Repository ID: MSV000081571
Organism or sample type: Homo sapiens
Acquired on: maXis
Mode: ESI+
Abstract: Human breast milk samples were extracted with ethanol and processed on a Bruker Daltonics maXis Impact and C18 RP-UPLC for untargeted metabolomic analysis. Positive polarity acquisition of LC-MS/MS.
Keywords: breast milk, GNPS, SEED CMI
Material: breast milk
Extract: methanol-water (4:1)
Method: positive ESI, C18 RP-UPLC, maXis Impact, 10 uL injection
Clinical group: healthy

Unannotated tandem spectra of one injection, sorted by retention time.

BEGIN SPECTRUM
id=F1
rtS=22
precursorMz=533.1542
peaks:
97.030:345
146.020:313
182.034:2308
191.039:3740
200.042:1858
242.054:912
251.058:370
261.028:660
263.060:3337
272.065:4871
279.037:1003
280.042:261
281.070:2214
321.049:1410
332.089:648
344.083:825
353.091:4888
362.096:10000
363.059:536
363.101:811
364.102:378
381.068:636
END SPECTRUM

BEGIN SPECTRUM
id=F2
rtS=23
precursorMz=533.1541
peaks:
91.038:312
182.033:1895
191.038:3689
200.042:1764
242.053:286
251.060:276
261.029:522
263.060:2725
272.065:5605
273.068:293
279.038:1208
281.071:2303
321.048:1321
323.084:351
344.087:1227
353.091:4207
354.093:395
362.096:10000
363.058:459
363.100:1100
364.093:361
381.073:721
END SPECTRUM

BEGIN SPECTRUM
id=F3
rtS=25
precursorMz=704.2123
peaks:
127.039:114
145.050:351
163.060:1055
204.087:178
272.065:207
281.070:109
325.112:341
343.122:107
353.090:319
362.097:2109
363.100:180
365.105:10000
366.109:643
END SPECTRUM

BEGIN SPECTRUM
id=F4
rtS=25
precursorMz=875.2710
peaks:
281.073:186
353.090:271
362.097:10000
363.098:668
364.098:174
533.155:1361
533.657:406
534.157:168
END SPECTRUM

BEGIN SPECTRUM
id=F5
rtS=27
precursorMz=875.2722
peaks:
272.064:106
353.090:344
362.097:10000
363.099:814
364.093:183
533.154:1033
533.656:543
534.157:286
END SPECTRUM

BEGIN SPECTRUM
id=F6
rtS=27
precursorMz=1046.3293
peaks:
163.061:383
164.062:115
204.084:149
325.113:585
343.122:365
353.086:121
362.097:10000
363.100:873
364.102:148
365.105:1986
366.109:231
366.133:191
533.155:3794
533.656:1908
534.156:489
534.663:132
704.718:114
END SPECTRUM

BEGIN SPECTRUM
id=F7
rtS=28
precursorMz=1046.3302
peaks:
145.051:171
163.060:369
325.114:600
326.116:198
343.125:210
344.128:109
353.091:101
362.096:10000
363.096:768
364.092:192
365.103:1908
366.110:210
366.136:168
533.154:3809
533.657:1547
534.158:514
END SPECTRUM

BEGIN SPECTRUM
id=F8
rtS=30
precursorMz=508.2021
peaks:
91.051:153
103.055:495
107.049:556
120.081:10000
120.163:164
121.084:799
129.056:158
131.053:203
134.056:149
138.058:162
145.054:498
149.060:417
150.064:210
165.059:174
166.086:8350
167.066:164
167.092:833
169.074:165
202.873:151
204.083:317
255.092:191
365.102:1007
END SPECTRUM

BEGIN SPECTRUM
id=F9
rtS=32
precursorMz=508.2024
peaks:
91.048:179
120.081:10000
121.082:938
127.037:266
129.054:249
138.054:360
145.047:522
149.059:701
166.087:3962
167.066:287
167.089:862
168.070:259
186.075:179
199.024:176
200.959:162
204.082:157
255.055:179
292.095:228
350.151:197
365.105:1158
366.103:226
487.110:176
END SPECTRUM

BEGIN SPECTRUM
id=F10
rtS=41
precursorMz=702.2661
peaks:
127.040:250
145.050:906
146.051:142
163.060:3145
164.064:405
165.067:192
182.036:205
200.043:211
261.028:228
263.061:260
272.066:445
281.071:615
321.050:224
325.114:1571
326.111:173
332.085:164
343.128:539
344.084:349
353.092:1685
362.097:10000
363.097:895
365.104:1076
END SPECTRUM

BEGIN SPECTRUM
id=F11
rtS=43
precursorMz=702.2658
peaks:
127.036:269
145.050:1525
163.060:3362
182.037:200
200.045:307
263.058:183
272.063:636
279.042:174
281.073:386
323.085:244
325.113:1471
326.114:237
332.089:230
343.124:670
353.092:1877
354.102:288
360.149:218
362.096:10000
363.099:894
365.105:1906
381.066:233
423.086:251
END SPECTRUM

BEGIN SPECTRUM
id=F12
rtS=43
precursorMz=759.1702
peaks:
202.041:806
261.028:1991
279.037:6182
280.048:941
319.980:860
321.048:5566
322.049:1943
323.063:806
355.020:833
362.087:819
365.108:1246
393.066:2126
417.048:3345
419.041:1625
435.058:2646
436.056:826
437.048:1957
483.103:10000
483.177:894
603.141:7163
604.143:792
611.086:840
END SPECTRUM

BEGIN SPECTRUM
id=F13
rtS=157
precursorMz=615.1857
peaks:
93.080:330
124.084:229
200.057:252
223.008:341
241.110:243
286.028:229
290.909:254
301.068:1113
301.108:327
303.067:355
337.103:10000
338.107:1224
340.114:344
349.038:221
364.941:319
370.445:363
386.474:229
472.750:299
472.865:321
489.081:333
519.160:263
597.138:224
END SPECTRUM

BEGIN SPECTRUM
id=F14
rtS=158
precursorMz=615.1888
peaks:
81.035:583
201.122:667
210.883:622
221.996:532
243.029:526
244.009:545
296.945:667
301.073:2000
337.104:10000
338.107:1058
338.170:724
369.361:718
384.946:590
385.976:622
409.105:648
412.891:538
425.435:577
443.090:660
469.003:551
473.504:641
538.935:660
586.038:551
END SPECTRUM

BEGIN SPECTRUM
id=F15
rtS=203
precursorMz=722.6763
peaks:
101.074:2487
110.072:3733
116.071:10000
129.105:2554
156.078:2688
157.097:1886
181.133:1976
183.148:5229
201.106:3442
211.144:3669
240.129:2844
298.178:4629
309.160:2144
327.166:2034
353.218:4058
370.174:1904
371.227:9805
372.226:3188
468.278:3987
581.363:3833
650.398:4253
668.395:2539
END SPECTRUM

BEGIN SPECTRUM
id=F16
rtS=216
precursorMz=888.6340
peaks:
120.084:1786
172.152:778
183.156:835
184.154:1087
189.119:1454
286.176:10000
287.181:871
300.153:706
340.976:821
370.251:958
470.256:1001
493.954:857
499.441:698
680.809:727
720.003:749
734.952:713
737.913:713
757.090:756
759.358:842
870.463:734
877.637:770
886.662:871
END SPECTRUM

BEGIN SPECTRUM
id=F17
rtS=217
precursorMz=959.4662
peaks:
86.100:461
171.076:308
171.114:417
183.148:2195
189.122:521
211.142:3130
286.176:10000
287.178:1696
385.244:816
401.246:311
463.273:249
746.079:300
765.006:377
765.349:295
787.859:233
808.065:229
830.373:453
858.413:320
858.907:392
887.661:324
888.190:273
891.716:229
END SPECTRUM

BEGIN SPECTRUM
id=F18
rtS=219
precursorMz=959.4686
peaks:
112.083:388
169.141:374
183.146:1486
189.129:605
211.144:1510
284.163:407
286.176:10000
287.180:953
288.177:662
346.125:464
385.239:758
569.831:339
692.720:351
763.588:365
788.631:382
830.358:370
858.395:682
859.217:351
859.899:342
863.664:602
888.178:486
912.441:376
END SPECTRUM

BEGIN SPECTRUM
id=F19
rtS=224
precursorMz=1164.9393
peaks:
126.055:2179
138.056:3323
139.065:1317
168.065:9004
169.067:972
186.074:2761
204.087:5879
205.086:1024
252.173:604
366.137:10000
367.143:1799
407.166:1300
415.262:1208
569.223:926
636.868:690
666.349:679
695.400:822
729.430:696
862.493:845
950.740:776
956.059:638
989.524:753
END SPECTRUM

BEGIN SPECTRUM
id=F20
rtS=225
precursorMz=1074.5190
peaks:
183.150:1832
185.157:420
189.122:384
204.096:405
211.144:1312
233.079:369
245.097:378
286.174:10000
287.174:994
385.246:429
385.308:420
412.161:357
775.984:390
802.407:475
812.720:804
813.360:574
845.711:408
896.292:438
902.417:426
902.753:502
979.465:541
979.804:798
END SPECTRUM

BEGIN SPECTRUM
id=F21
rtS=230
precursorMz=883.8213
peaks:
110.072:4946
169.131:6392
183.148:8340
197.127:4182
205.117:7993
227.174:6665
230.112:5103
280.165:8906
298.177:6260
341.215:3870
365.202:5630
415.252:3936
445.258:4141
540.793:4807
572.333:10000
689.875:3821
729.398:4189
730.401:3804
744.403:5322
753.405:7397
804.437:5054
862.472:6514
END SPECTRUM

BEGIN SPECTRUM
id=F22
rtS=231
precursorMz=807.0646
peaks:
159.114:2048
183.149:6470
187.106:769
189.122:1069
203.070:799
211.146:1730
286.176:10000
287.173:1495
302.136:985
333.066:1292
355.919:721
402.964:793
410.854:847
416.146:823
527.760:781
581.791:703
584.938:829
598.250:673
598.331:793
620.288:679
635.293:769
668.765:769
END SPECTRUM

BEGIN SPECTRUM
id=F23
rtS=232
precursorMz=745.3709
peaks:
86.101:659
175.072:1123
183.149:3911
189.119:752
211.142:3350
212.147:1241
260.086:747
286.176:10000
304.922:732
312.996:747
319.119:711
333.066:1808
347.129:1051
358.189:659
370.123:814
371.115:861
372.120:747
416.141:644
692.223:871
707.304:665
722.128:670
725.318:793
END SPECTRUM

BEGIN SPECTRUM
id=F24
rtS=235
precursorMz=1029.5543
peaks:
169.133:5278
197.128:6816
211.144:10000
230.112:6611
277.192:6118
280.161:5518
298.173:5962
335.196:8799
408.223:5264
426.236:9531
498.265:4868
498.765:6260
554.807:5190
569.809:8848
570.821:5322
572.328:7378
651.352:7056
651.860:5435
785.436:6216
862.474:7739
957.521:5347
957.858:7417
END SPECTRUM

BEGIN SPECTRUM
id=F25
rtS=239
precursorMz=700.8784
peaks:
86.098:3003
110.070:2876
136.076:1015
169.137:1840
183.112:1869
183.150:1246
197.129:1511
199.180:10000
200.184:2157
211.146:2493
212.102:1015
221.102:948
227.175:5620
228.133:1473
239.113:1116
266.123:2388
298.175:1045
415.252:974
464.226:1279
536.269:1433
644.016:1030
691.348:1335
END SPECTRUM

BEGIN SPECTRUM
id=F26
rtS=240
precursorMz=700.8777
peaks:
110.071:3105
136.077:2247
155.099:1197
169.132:1688
183.147:1605
197.127:1730
199.180:10000
200.183:1249
205.123:1077
211.143:1223
214.154:1244
227.176:2341
228.130:1192
228.183:1135
252.107:1459
298.172:1265
408.230:1072
459.262:1365
464.217:1160
542.276:1390
591.305:1422
631.325:1239
END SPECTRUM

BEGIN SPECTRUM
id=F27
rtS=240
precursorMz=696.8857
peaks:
86.099:3015
110.073:4243
136.078:2209
169.134:1859
183.114:2273
183.150:4314
197.129:1958
199.180:10000
205.121:2396
211.139:2063
227.176:7056
228.135:2057
252.112:1526
266.122:1707
280.163:1484
298.173:1952
413.712:1478
448.227:1830
450.207:1608
577.309:1929
578.272:1549
691.347:3057
END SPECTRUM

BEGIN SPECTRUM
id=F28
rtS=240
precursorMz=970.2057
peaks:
110.074:2561
211.144:2783
280.164:2891
291.208:2756
298.178:3926
319.203:3030
448.226:3652
505.274:10000
505.777:4463
561.826:3979
562.321:4534
572.328:4443
643.346:5298
643.851:4390
644.347:2998
862.477:3679
863.484:3247
951.856:5801
952.195:6553
952.533:4849
952.857:2815
953.198:2783
END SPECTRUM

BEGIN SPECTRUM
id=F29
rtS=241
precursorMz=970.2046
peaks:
214.144:3635
230.112:2524
291.206:6216
319.200:4255
426.234:4233
441.246:2908
448.225:2900
505.274:10000
505.777:3262
546.329:3867
561.817:8286
562.320:2974
572.830:2642
629.351:2512
643.346:5176
643.853:5508
856.461:2996
862.478:3159
951.861:5269
952.196:8462
952.528:6372
952.858:5127
END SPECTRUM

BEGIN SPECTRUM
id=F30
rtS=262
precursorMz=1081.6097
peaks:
197.128:3857
205.119:3274
211.147:2391
230.115:2585
280.164:3157
365.208:2203
390.234:3818
408.222:2715
425.747:10000
426.239:7031
448.234:2776
455.265:2637
464.223:2991
482.289:3923
482.788:2147
483.293:2859
538.826:3257
572.326:3391
577.307:2242
785.456:3374
862.475:3530
863.478:2891
END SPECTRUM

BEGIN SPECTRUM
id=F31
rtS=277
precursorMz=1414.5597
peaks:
183.150:7451
185.163:6538
204.086:2285
211.145:4773
212.150:1788
213.158:9121
226.119:3091
310.214:10000
325.180:1624
354.173:2822
395.304:2495
423.295:4414
448.224:1473
453.250:3269
552.311:2371
564.314:1709
862.477:3242
1144.657:2089
1361.023:1604
1361.303:1592
1361.499:1840
1414.555:5283
END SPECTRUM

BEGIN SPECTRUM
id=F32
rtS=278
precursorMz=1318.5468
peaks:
211.143:3088
226.120:6079
230.116:3230
272.178:2715
300.173:4729
354.177:7446
369.196:5400
387.205:3691
426.240:5493
453.245:5239
468.259:5762
552.312:4587
572.321:3555
682.887:2834
785.444:4397
856.503:2856
862.477:5615
863.482:3296
873.552:3367
906.534:2830
1143.648:10000
1144.650:5483
END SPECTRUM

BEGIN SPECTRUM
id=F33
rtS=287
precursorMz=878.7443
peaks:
110.072:6167
129.104:3091
155.118:7646
169.135:4951
183.149:5142
197.127:5063
203.120:10000
211.145:4880
217.133:6133
226.120:5386
231.113:4978
242.187:2339
245.128:4412
310.213:6074
311.216:2551
326.206:3872
339.202:3589
439.303:2257
507.223:5415
508.229:2568
525.345:2693
836.528:4553
END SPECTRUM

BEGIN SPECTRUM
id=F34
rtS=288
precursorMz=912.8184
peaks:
183.150:4512
197.127:1970
211.143:3323
226.120:10000
226.155:1689
227.122:1869
227.174:2134
280.165:1754
282.182:1913
309.159:1725
323.171:3914
327.165:2544
354.177:4546
355.236:3010
436.255:3027
511.288:2162
598.304:3018
624.373:3127
696.407:2172
697.363:1747
812.436:2184
862.478:1620
END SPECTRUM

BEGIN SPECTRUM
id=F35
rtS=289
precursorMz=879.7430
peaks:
110.072:7144
116.070:2317
155.117:7251
169.135:2335
183.147:3276
197.130:4961
203.121:10000
211.145:3191
217.135:4023
226.119:6279
242.186:2373
245.129:2463
310.215:2988
326.210:3320
339.203:2715
438.310:2871
507.226:5596
525.342:3958
527.320:2487
816.108:2297
836.525:4832
837.536:2610
END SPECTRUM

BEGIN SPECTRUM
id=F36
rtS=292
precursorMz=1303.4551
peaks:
183.148:3884
211.146:2000
226.121:10000
309.158:2212
323.171:3022
327.163:5195
422.241:3618
436.254:4600
470.240:2793
511.288:7314
512.282:2600
533.309:2092
565.374:2279
572.333:2659
606.358:2581
624.376:4451
625.372:2898
696.410:2336
862.482:2571
1051.596:5771
1052.603:2852
1143.649:4033
END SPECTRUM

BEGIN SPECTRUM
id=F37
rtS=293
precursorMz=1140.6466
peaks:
183.150:3435
198.125:2646
211.145:2368
226.118:10000
227.120:2135
280.163:2234
309.155:2101
323.168:4832
354.178:3357
355.229:2900
426.237:2260
436.254:3630
453.242:2542
511.289:5176
598.300:2905
624.376:4443
625.372:2925
696.412:2329
697.364:3228
939.536:2224
1051.601:4482
1052.602:3833
END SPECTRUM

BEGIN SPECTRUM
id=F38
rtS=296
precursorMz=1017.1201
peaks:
138.055:1765
169.134:2418
183.149:6650
204.088:2537
205.116:2008
211.143:3816
226.119:10000
309.152:2083
323.174:2368
327.166:1932
339.208:1753
354.178:2947
355.235:2368
360.185:1616
421.263:1659
436.256:2188
440.251:3362
470.244:1802
511.287:2778
552.310:2200
599.313:2137
624.362:1771
END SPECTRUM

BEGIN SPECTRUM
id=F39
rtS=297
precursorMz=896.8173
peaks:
136.080:1608
169.133:2390
181.101:1586
197.127:2034
199.108:2013
211.140:3015
212.138:1487
217.134:1643
226.119:10000
226.155:2461
227.101:2305
233.133:1451
243.141:1451
257.129:1451
323.170:1885
339.199:3066
354.176:1572
367.238:1323
436.253:2119
550.337:1707
566.375:1316
788.429:1331
END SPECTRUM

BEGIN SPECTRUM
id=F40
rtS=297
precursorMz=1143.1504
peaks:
138.055:1532
169.099:2305
183.154:2886
186.078:1471
198.123:2174
204.087:1567
211.142:4136
226.119:10000
282.187:1454
323.171:2712
354.183:2070
366.138:2349
367.234:2209
410.233:1545
436.250:2839
453.244:2388
473.238:1619
565.319:1501
566.329:1870
598.302:1749
624.365:2283
1051.592:2126
END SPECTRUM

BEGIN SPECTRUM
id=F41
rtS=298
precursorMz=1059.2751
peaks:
115.088:1588
138.055:1219
169.136:1262
183.148:5693
184.152:1180
198.124:2278
204.086:1633
211.144:4346
217.133:1312
226.119:10000
227.118:1737
318.142:1621
323.170:1626
327.165:1266
339.206:1798
340.163:1614
354.177:1682
366.140:1198
436.256:2778
453.241:1351
511.284:1683
624.370:1306
END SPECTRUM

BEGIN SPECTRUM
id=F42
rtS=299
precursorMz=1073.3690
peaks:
115.087:1906
136.077:2458
168.068:2068
183.149:4719
198.123:2261
204.087:3503
211.144:5889
217.136:1798
226.120:10000
227.103:1813
227.121:1866
245.127:1780
268.167:2646
323.166:2039
340.160:1917
354.173:1622
366.139:4185
410.240:2573
436.255:2720
453.250:2061
511.293:1777
625.378:1526
END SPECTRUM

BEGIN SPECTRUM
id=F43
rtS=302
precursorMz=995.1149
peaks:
129.103:1305
136.077:1327
183.149:4729
198.124:1830
211.145:3787
217.134:1307
226.119:10000
227.120:1743
245.129:1425
268.164:1526
282.183:1390
309.154:1511
323.175:1356
339.199:1759
340.159:1896
354.178:1599
367.236:1271
410.238:2161
436.253:1937
453.244:1853
598.296:1389
624.373:1481
END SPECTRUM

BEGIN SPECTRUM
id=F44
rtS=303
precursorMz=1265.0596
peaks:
183.149:5864
211.144:6060
226.118:10000
227.116:1873
268.166:3792
318.148:2253
323.173:3818
327.169:2629
340.165:2463
356.187:1819
367.235:2954
410.234:3379
436.258:3735
437.255:2986
440.254:2174
453.247:1881
473.241:2179
480.323:3057
578.298:2253
624.373:2485
776.455:2025
1143.646:2231
END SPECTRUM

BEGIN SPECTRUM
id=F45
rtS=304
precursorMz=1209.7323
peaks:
183.151:3630
197.129:1726
198.122:1700
211.144:5698
226.119:10000
227.121:2008
231.116:1476
323.172:2115
325.183:1511
327.166:1890
354.182:1904
366.138:1654
367.235:2054
408.261:1932
410.241:2451
436.258:5566
453.253:1940
470.240:2136
480.319:2175
598.299:1530
946.529:1730
1143.657:1447
END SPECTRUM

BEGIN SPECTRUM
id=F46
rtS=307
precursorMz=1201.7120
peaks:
101.071:1351
136.076:1740
183.151:3740
198.124:1909
211.144:3347
226.119:10000
239.114:1318
245.133:1619
268.164:1962
282.180:1390
309.153:1415
323.173:2583
327.164:1686
339.200:1744
410.237:1439
436.259:2651
440.251:1478
487.265:1439
511.282:2015
624.367:1929
716.371:1260
1182.328:1376
END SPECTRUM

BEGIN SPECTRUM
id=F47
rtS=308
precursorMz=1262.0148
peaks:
155.118:2732
183.148:3057
197.127:2769
203.121:4619
211.143:4626
226.118:10000
231.116:2544
309.157:1720
310.215:1687
323.169:3853
327.166:2246
436.256:5952
438.305:2206
470.240:2058
511.285:3552
598.298:3708
624.374:3728
836.526:2031
862.477:1697
946.535:1704
1059.618:3354
1143.644:1957
END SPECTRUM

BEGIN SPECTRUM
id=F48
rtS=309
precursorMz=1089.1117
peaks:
169.136:1407
183.151:4714
197.131:1687
198.123:1693
203.118:1635
211.143:2725
226.119:10000
227.119:1637
243.146:1373
323.172:3054
327.164:2092
339.205:1526
354.177:1670
388.163:1364
422.239:1584
436.256:3723
453.239:1949
511.289:1661
572.328:1555
578.284:1432
598.296:1453
624.377:2019
END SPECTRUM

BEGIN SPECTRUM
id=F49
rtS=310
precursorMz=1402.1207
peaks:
183.148:2219
197.129:1691
198.123:2671
203.121:3291
211.145:2480
226.118:10000
231.119:2339
323.171:2605
327.165:1482
328.170:1549
339.203:1536
436.256:6533
437.257:1926
438.304:1903
470.245:2876
511.292:3552
540.318:2073
598.301:2805
624.370:3860
697.370:2078
755.456:2003
1059.629:2396
END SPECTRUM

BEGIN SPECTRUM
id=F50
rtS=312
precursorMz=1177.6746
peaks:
169.136:2301
183.149:3582
203.121:2242
211.144:3843
226.120:10000
231.119:3274
286.141:1797
323.169:4006
339.205:3936
354.177:3640
367.234:1960
408.262:4380
436.255:5024
438.305:1824
511.294:2510
552.305:2739
784.938:1765
862.475:2405
946.532:1980
947.526:1888
1059.609:2032
1143.643:3406
END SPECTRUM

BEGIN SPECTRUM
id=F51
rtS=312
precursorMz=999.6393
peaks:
115.089:1536
155.119:1776
183.149:4697
198.121:1860
203.122:1793
211.144:5713
217.132:2454
226.119:10000
226.154:2192
227.122:1852
260.107:1703
286.144:1503
323.173:3264
327.168:1471
339.200:1655
354.177:2098
422.238:1553
436.256:2617
453.242:2510
511.288:2166
598.307:1793
624.370:2791
END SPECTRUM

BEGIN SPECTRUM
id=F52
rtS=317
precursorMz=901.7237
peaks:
110.071:1796
115.088:3269
155.118:2593
169.134:2954
183.151:5425
197.129:2925
198.124:2290
203.125:2546
211.145:3567
226.119:10000
233.129:1696
245.127:2139
310.211:1711
323.170:3069
327.167:1824
354.177:3455
422.237:2028
436.257:3062
470.241:2202
507.227:2754
511.294:2258
624.376:2239
END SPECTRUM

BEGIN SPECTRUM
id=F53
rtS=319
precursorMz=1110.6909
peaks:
110.073:2474
169.135:2615
183.149:6802
198.126:2542
207.114:3191
211.143:4351
226.120:10000
226.155:3699
227.122:2039
268.166:2671
282.184:2048
340.165:2085
354.177:2272
363.165:3091
367.234:2179
410.236:3164
436.252:3662
453.246:2578
465.210:2407
511.287:3770
624.370:2225
889.535:2313
END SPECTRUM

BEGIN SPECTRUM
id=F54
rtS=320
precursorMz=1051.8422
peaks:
101.072:1995
155.117:1486
169.133:2581
183.150:5991
197.129:2260
198.126:2239
203.120:3726
211.145:3940
226.118:10000
227.122:1486
231.117:1823
282.179:1909
309.156:1471
323.170:4062
354.177:2500
436.254:3794
452.287:1527
453.248:1975
511.286:2104
598.299:1663
624.370:3416
697.365:1886
END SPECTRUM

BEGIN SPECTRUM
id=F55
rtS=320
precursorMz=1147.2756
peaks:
169.133:3057
183.149:4133
197.128:3350
203.121:3494
211.147:3240
226.119:10000
231.114:2688
323.172:3076
327.167:1694
339.198:1732
354.177:2429
408.257:1781
436.258:3552
452.290:2253
453.243:1641
509.304:1664
511.286:3003
598.304:2379
624.376:2311
729.395:1774
1060.610:1923
1143.645:2742
END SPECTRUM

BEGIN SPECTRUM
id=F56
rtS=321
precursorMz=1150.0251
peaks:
155.118:1410
169.135:1952
183.149:3975
197.130:2976
198.123:1816
203.121:1868
211.141:3098
226.118:10000
227.124:1827
323.172:2759
327.167:2067
339.203:1545
354.176:1832
426.238:1414
436.254:4011
533.308:1676
598.299:1908
599.297:1633
624.367:2637
697.375:2170
1060.621:1501
1143.649:1984
END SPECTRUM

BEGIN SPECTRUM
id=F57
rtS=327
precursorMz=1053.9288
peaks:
155.117:1667
183.148:2666
203.121:2720
211.143:7734
212.144:2150
226.119:10000
257.128:1707
310.217:2150
323.170:2749
325.230:1901
327.170:1851
328.169:1862
339.207:2754
342.187:1772
354.175:3962
436.257:4514
440.248:1656
453.244:3142
470.243:2010
511.288:3506
598.301:2128
889.529:1873
END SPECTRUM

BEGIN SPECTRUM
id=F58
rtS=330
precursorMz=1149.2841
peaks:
110.076:1384
183.150:3918
203.121:1816
209.094:1638
211.145:3325
226.118:10000
231.111:1340
310.213:1794
311.215:1329
323.169:3904
327.163:2346
354.176:1687
415.251:1589
436.254:3389
453.243:1503
511.283:2395
527.329:1567
624.371:1801
625.383:1952
697.369:1373
862.469:1616
1143.658:1714
END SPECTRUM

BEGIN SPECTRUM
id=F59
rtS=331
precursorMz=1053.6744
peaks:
183.150:2681
197.130:3386
203.124:1927
211.147:3811
226.121:10000
233.129:2456
310.213:1970
323.172:2644
354.177:1854
355.178:1720
356.194:1885
426.217:1927
436.259:1927
440.248:1677
448.231:2546
493.279:2146
507.218:2024
512.284:1696
598.317:1550
624.372:2109
697.360:2109
946.552:2717
END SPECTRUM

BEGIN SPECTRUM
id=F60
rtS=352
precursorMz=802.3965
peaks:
81.077:242
122.057:346
142.024:323
152.074:320
159.021:210
220.038:2629
250.045:522
251.052:208
268.058:323
286.069:323
337.273:10000
338.278:3064
339.285:296
369.166:252
430.117:345
448.118:346
466.126:402
499.327:239
505.281:214
556.305:681
766.366:412
802.392:239
END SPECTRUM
